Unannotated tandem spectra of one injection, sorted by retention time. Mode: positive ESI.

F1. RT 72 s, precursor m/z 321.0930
62.983/100.0
219.025/5.7
229.009/17.7
233.041/56.2
234.044/5.5
247.056/2.9

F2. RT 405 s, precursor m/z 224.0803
62.065/9.3
63.884/7.8
111.015/95.8
112.018/11.1
113.010/68.6
222.025/68.4
224.080/100.0

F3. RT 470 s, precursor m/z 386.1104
92.048/0.5
112.022/3.7
114.080/0.5
238.051/0.5
262.092/1.2
263.098/0.7
279.094/0.6
279.107/4.3
286.763/0.6
294.081/0.7
339.102/26.1
340.105/4.2
352.124/0.6
380.294/0.5
386.111/100.0

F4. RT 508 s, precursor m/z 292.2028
157.050/100.0
185.045/2.6
203.092/11.9
209.129/9.5
218.129/3.2
245.108/2.5
274.192/2.5
292.203/90.7

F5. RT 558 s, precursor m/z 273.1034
245.108/1.0
273.103/100.0

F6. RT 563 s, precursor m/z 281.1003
201.047/3.2
219.058/15.9
220.061/8.4
279.094/100.0
281.101/19.7

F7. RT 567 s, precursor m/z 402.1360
62.983/0.6
130.066/0.5
146.061/3.2
202.218/2.2
233.041/2.0
374.129/0.6
384.150/0.7
400.145/6.6
402.137/100.0

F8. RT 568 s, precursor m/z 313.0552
219.058/3.2
253.019/9.7
254.023/1.0
255.016/1.5
270.103/1.2
273.103/1.5
287.106/0.9
287.130/1.8
297.114/5.2
313.055/100.0

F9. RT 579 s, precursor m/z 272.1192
68.029/0.5
272.119/100.0

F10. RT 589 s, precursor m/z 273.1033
128.051/0.7
273.103/100.0

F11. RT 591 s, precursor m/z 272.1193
128.050/1.1
272.119/100.0

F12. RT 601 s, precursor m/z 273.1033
272.119/62.7
273.103/100.0
273.122/18.1

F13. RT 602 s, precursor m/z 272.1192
272.119/100.0

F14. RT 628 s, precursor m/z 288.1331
143.061/3.3
144.069/44.2
145.072/5.7
270.103/100.0
271.109/40.9
272.115/7.7
288.133/39.0

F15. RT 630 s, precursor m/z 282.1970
143.061/1.2
220.061/1.3
221.064/1.3
280.098/1.1
282.197/100.0

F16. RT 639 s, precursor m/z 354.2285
57.071/4.1
85.029/100.0
86.033/4.4
161.097/3.1
175.113/12.6
203.108/9.0
221.118/89.9
222.122/8.6
277.181/3.7

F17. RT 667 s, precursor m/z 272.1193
68.029/0.8
272.119/100.0

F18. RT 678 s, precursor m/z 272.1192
272.119/100.0

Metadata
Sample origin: Homo sapiens
MS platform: Q Exactive
Material: cultured cells
Project: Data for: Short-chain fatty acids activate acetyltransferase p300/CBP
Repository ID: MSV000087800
